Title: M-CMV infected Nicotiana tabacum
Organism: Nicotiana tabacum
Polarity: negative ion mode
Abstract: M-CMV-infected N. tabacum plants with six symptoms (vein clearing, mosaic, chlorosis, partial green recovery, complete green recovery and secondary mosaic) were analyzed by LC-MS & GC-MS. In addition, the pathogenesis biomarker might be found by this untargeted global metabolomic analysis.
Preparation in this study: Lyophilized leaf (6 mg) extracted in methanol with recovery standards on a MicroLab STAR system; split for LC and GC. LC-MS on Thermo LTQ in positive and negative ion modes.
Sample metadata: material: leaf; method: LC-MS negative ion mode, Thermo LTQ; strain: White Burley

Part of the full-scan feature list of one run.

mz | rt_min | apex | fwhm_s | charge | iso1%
263.2 | 4.95 | 1.1e4 | 1 | - | -
715.2 | 4.95 | 6.6e3 | 2 | 1 | 42
211.1 | 4.96 | 8.3e3 | 2 | 1 | 22
569.3 | 4.97 | 1.6e4 | 3 | 1 | 22
265.1 | 4.97 | 1.5e4 | 2 | - | -
190.2 | 4.99 | 1.1e6 | 2 | 1 | 10
189.3 | 4.99 | 1.8e5 | 2 | - | -
226.2 | 4.99 | 1.3e4 | 2 | - | -
228.8 | 4.99 | 6.8e3 | 33 | - | -
188.6 | 5.00 | 4.1e4 | 1 | - | -
699.2 | 5.00 | 7.8e3 | 2 | 1 | 35
291.3 | 5.00 | 6.4e3 | 2 | - | -
323.2 | 5.01 | 8.2e3 | 2 | 1 | 28
171.1 | 5.02 | 1.4e4 | 2 | - | -
309.3 | 5.03 | 1.8e4 | 3 | 1 | 22
505.4 | 5.03 | 1.3e4 | 3 | 1 | 25
106.4 | 5.03 | 7.1e3 | 3 | - | -
337.2 | 5.04 | 1.8e5 | 2 | 1 | 20
380.6 | 5.04 | 8.9e4 | 3 | 1 | 6
292.1 | 5.04 | 1.6e4 | 2 | - | -
315.4 | 5.04 | 1.0e4 | 2 | - | -
250.2 | 5.05 | 8.5e3 | 2 | - | -
307.3 | 5.05 | 7.7e3 | 2 | - | -
474.8 | 5.05 | 6.3e3 | 1 | - | -
311.3 | 5.05 | 2.8e4 | 4 | - | -
365.3 | 5.05 | 1.5e4 | 1 | 1 | 26
421.0 | 5.05 | 7.7e3 | 3 | 1 | 27
277.3 | 5.06 | 1.1e4 | 2 | 1 | 26
317.4 | 5.06 | 6.7e3 | 2 | - | -
179.0 | 5.09 | 4.2e4 | 78 | - | -
483.1 | 5.09 | 3.0e4 | 2 | 1 | 25
447.2 | 5.09 | 1.8e4 | 2 | 1 | 25
267.2 | 5.09 | 1.6e4 | 3 | 1 | 25
92.3 | 5.09 | 1.4e4 | 8 | - | -
437.4 | 5.09 | 1.2e4 | 3 | 1 | 23
183.1 | 5.09 | 7.8e3 | 24 | - | -
697.1 | 5.10 | 6.8e3 | 2 | - | -
365.3 | 5.11 | 2.4e4 | 2 | 1 | 25
335.3 | 5.11 | 1.4e4 | 2 | 1 | 30
269.2 | 5.12 | 1.8e4 | 3 | 1 | 18
321.3 | 5.12 | 8.6e3 | 2 | - | -
194.1 | 5.13 | 1.1e4 | 1 | 1 | 14
293.3 | 5.13 | 2.1e5 | 1 | 1 | 19
291.3 | 5.13 | 1.4e5 | 2 | 1 | 23
313.3 | 5.14 | 3.5e4 | 3 | 1 | 19
315.3 | 5.15 | 4.8e4 | 2 | 1 | 24
699.1 | 5.15 | 2.1e4 | 2 | - | -
277.3 | 5.15 | 1.4e4 | 2 | - | -
607.2 | 5.15 | 1.1e4 | 4 | - | -
607.1 | 5.16 | 2.9e4 | 4 | 1 | 30
271.4 | 5.16 | 9.7e3 | 3 | 1 | 24
871.2 | 5.16 | 7.2e3 | 2 | - | -
315.4 | 5.19 | 7.6e4 | 2 | 1 | 20
312.6 | 5.19 | 8.3e3 | 4 | - | -
381.3 | 5.19 | 6.8e3 | 3 | 1 | 32
593.2 | 5.20 | 1.5e4 | 2 | 1 | 31
321.3 | 5.20 | 6.9e4 | 2 | 1 | 22
635.1 | 5.20 | 1.8e4 | 2 | 1 | 37
263.3 | 5.20 | 1.4e4 | 3 | - | -
309.3 | 5.20 | 1.1e4 | 2 | - | -
295.3 | 5.21 | 5.2e4 | 2 | - | -
456.8 | 5.21 | 5.1e4 | 2 | 1 | 5
293.3 | 5.21 | 3.7e4 | 2 | 1 | 30
412.9 | 5.21 | 2.2e4 | 1 | - | -
193.2 | 5.21 | 7.9e3 | 2 | - | -
633.1 | 5.22 | 2.3e4 | 2 | 1 | 33
311.3 | 5.22 | 2.1e4 | 5 | - | -
343.3 | 5.22 | 8.9e3 | 2 | - | -
775.5 | 5.22 | 8.1e3 | 2 | 1 | 39
277.3 | 5.22 | 6.9e3 | 2 | - | -
621.2 | 5.24 | 1.8e5 | 2 | 1 | 30
222.4 | 5.24 | 1.2e4 | 2 | - | -
596.5 | 5.24 | 7.9e3 | 2 | 1 | 41
199.2 | 5.26 | 1.2e5 | 2 | 1 | 14
699.2 | 5.26 | 4.8e4 | 2 | - | -
315.2 | 5.26 | 4.4e4 | 1 | 1 | 22
295.3 | 5.27 | 9.6e4 | 3 | 1 | 25
385.3 | 5.27 | 1.0e4 | 2 | - | -
297.3 | 5.28 | 8.6e4 | 5 | 1 | 20
277.3 | 5.29 | 4.9e4 | 2 | 1 | 20
338.9 | 5.29 | 1.4e4 | 2 | - | -
579.1 | 5.29 | 8.0e3 | 2 | 1 | 26
307.3 | 5.29 | 7.6e3 | 2 | - | -
249.3 | 5.30 | 8.6e4 | 2 | 1 | 17
663.2 | 5.30 | 1.7e4 | 3 | 1 | 37
787.6 | 5.30 | 7.5e3 | 7 | - | -
243.2 | 5.30 | 6.3e3 | 5 | - | -
265.3 | 5.30 | 1.6e5 | 2 | 1 | 14
326.9 | 5.30 | 3.7e4 | 1 | 1 | 19
901.0 | 5.30 | 2.9e4 | 4 | - | -
299.4 | 5.30 | 2.1e4 | 2 | 1 | 21
359.1 | 5.30 | 1.3e4 | 2 | 1 | 34
358.4 | 5.30 | 7.8e3 | 2 | - | -
675.0 | 5.30 | 6.5e3 | 2 | 1 | 34
635.1 | 5.31 | 4.1e5 | 2 | 1 | 31
321.3 | 5.31 | 3.1e4 | 2 | 1 | 17
634.5 | 5.31 | 2.7e4 | 3 | - | -
355.1 | 5.31 | 1.1e4 | 4 | 1 | 32
933.0 | 5.31 | 9.7e3 | 2 | - | -
551.2 | 5.31 | 8.1e3 | 2 | 1 | 36
657.1 | 5.31 | 7.1e3 | 3 | 1 | 31
238.4 | 5.33 | 6.8e3 | 1 | - | -
427.0 | 5.33 | 6.4e4 | 1 | 1 | 23
913.4 | 5.33 | 2.8e4 | 10 | 1 | 48
873.5 | 5.33 | 1.1e4 | 4 | - | -
258.9 | 5.33 | 8.2e3 | 1 | - | -
213.2 | 5.34 | 4.1e6 | 1 | 1 | 12
817.7 | 5.34 | 1.6e4 | 9 | - | -
293.3 | 5.35 | 1.5e4 | 2 | 1 | 24
317.3 | 5.35 | 8.4e3 | 2 | - | -
299.2 | 5.35 | 1.3e5 | 1 | 1 | 18
593.2 | 5.35 | 2.7e4 | 2 | 1 | 18
92.3 | 5.35 | 1.4e4 | 7 | - | -
677.1 | 5.36 | 3.1e4 | 2 | 1 | 41
818.7 | 5.36 | 8.0e3 | 8 | 1 | 41
311.3 | 5.37 | 1.8e5 | 2 | 1 | 19
372.8 | 5.37 | 7.1e4 | 3 | - | -
309.3 | 5.37 | 1.2e4 | 2 | - | -
395.1 | 5.37 | 8.3e3 | 2 | 1 | 33
375.1 | 5.37 | 7.4e3 | 2 | - | -
577.4 | 5.38 | 1.6e4 | 3 | - | -
657.4 | 5.38 | 1.2e4 | 2 | - | -
235.1 | 5.38 | 8.1e3 | 2 | - | -
642.7 | 5.38 | 6.8e3 | 4 | - | -
269.3 | 5.38 | 1.4e4 | 2 | 1 | 26
321.3 | 5.39 | 1.1e4 | 2 | - | -
254.5 | 5.40 | 2.6e6 | 2 | 1 | 14
253.5 | 5.40 | 5.5e5 | 2 | - | -
353.3 | 5.40 | 1.2e4 | 2 | - | -
431.3 | 5.40 | 1.0e4 | 3 | - | -
507.5 | 5.40 | 7.6e3 | 1 | - | -
641.6 | 5.40 | 7.5e3 | 3 | - | -
252.6 | 5.40 | 8.0e4 | 2 | - | -
505.4 | 5.40 | 2.1e4 | 2 | 1 | 48
251.6 | 5.40 | 1.2e4 | 2 | - | -
95.0 | 5.40 | 7.6e3 | 88 | - | -
227.3 | 5.42 | 1.1e5 | 2 | 1 | 18
655.6 | 5.42 | 1.7e4 | 2 | - | -
277.3 | 5.42 | 1.7e5 | 2 | 1 | 18
221.2 | 5.42 | 7.4e3 | 2 | - | -
295.4 | 5.42 | 6.4e3 | 3 | 1 | 30
386.9 | 5.43 | 7.2e4 | 2 | 1 | 19
656.7 | 5.43 | 1.6e4 | 3 | - | -
409.1 | 5.43 | 9.3e3 | 2 | - | -
770.8 | 5.43 | 7.4e3 | 3 | - | -
325.4 | 5.44 | 2.1e5 | 2 | 1 | 22
386.3 | 5.44 | 1.8e4 | 3 | - | -
669.6 | 5.44 | 1.5e4 | 3 | - | -
670.7 | 5.44 | 1.2e4 | 3 | 1 | 47
293.3 | 5.45 | 2.6e4 | 2 | 1 | 17
485.3 | 5.45 | 1.9e4 | 1 | 1 | 28
775.4 | 5.45 | 1.3e4 | 9 | - | -
244.3 | 5.45 | 1.2e4 | 2 | 1 | 17
301.3 | 5.46 | 5.4e4 | 2 | 1 | 24
242.3 | 5.46 | 1.1e4 | 4 | - | -
595.6 | 5.46 | 7.5e3 | 2 | - | -
262.3 | 5.46 | 6.9e3 | 3 | - | -
270.6 | 5.47 | 7.1e3 | 2 | - | -
455.4 | 5.47 | 6.5e3 | 2 | 1 | 29
271.4 | 5.48 | 2.4e4 | 2 | 1 | 22
433.4 | 5.48 | 2.3e4 | 2 | 1 | 27
507.5 | 5.48 | 1.3e4 | 3 | 1 | 31
269.4 | 5.48 | 1.2e4 | 4 | - | -
776.4 | 5.48 | 6.6e3 | 10 | 1 | 56
935.4 | 5.48 | 7.0e4 | 6 | 1 | 58
793.7 | 5.48 | 4.0e4 | 7 | 1 | 41
751.4 | 5.48 | 1.4e4 | 11 | - | -
481.4 | 5.49 | 1.5e5 | 2 | 1 | 33
241.3 | 5.49 | 4.7e4 | 2 | - | -
813.7 | 5.49 | 7.9e3 | 5 | 1 | 52
951.4 | 5.50 | 6.5e3 | 4 | 1 | 53
339.3 | 5.51 | 1.0e5 | 2 | 1 | 20
279.4 | 5.51 | 9.5e4 | 2 | 1 | 20
400.9 | 5.51 | 3.8e4 | 2 | 1 | 22
670.9 | 5.51 | 1.3e4 | 2 | - | -
291.3 | 5.51 | 1.2e4 | 2 | 1 | 24
676.3 | 5.51 | 2.2e4 | 3 | - | -
555.4 | 5.51 | 1.4e4 | 2 | 1 | 35
495.5 | 5.51 | 7.1e3 | 2 | 1 | 43
205.2 | 5.52 | 5.0e4 | 2 | 1 | 16
887.2 | 5.53 | 1.8e4 | 25 | - | -
485.5 | 5.53 | 9.6e3 | 2 | 1 | 26
331.4 | 5.54 | 3.2e5 | 32 | 1 | 25
305.3 | 5.54 | 2.6e5 | 2 | 1 | 20
759.7 | 5.54 | 4.2e4 | 7 | - | -
712.6 | 5.54 | 4.2e4 | 6 | 1 | 49
646.8 | 5.54 | 2.7e4 | 29 | 1 | 51
691.5 | 5.54 | 2.4e4 | 3 | 1 | 39
571.5 | 5.54 | 1.4e4 | 2 | - | -
719.7 | 5.54 | 1.1e4 | 3 | - | -
518.6 | 5.54 | 9.8e3 | 3 | - | -
752.4 | 5.54 | 9.6e3 | 7 | - | -
267.3 | 5.54 | 8.1e3 | 3 | - | -
861.3 | 5.54 | 7.9e3 | 20 | - | -
773.6 | 5.54 | 7.6e3 | 4 | 1 | 61
662.8 | 5.54 | 7.6e3 | 8 | 1 | 59
889.3 | 5.54 | 7.1e3 | 14 | - | -
329.4 | 5.54 | 6.8e3 | 17 | - | -
675.4 | 5.55 | 7.0e4 | 4 | 1 | 32
483.4 | 5.55 | 2.5e4 | 2 | - | -
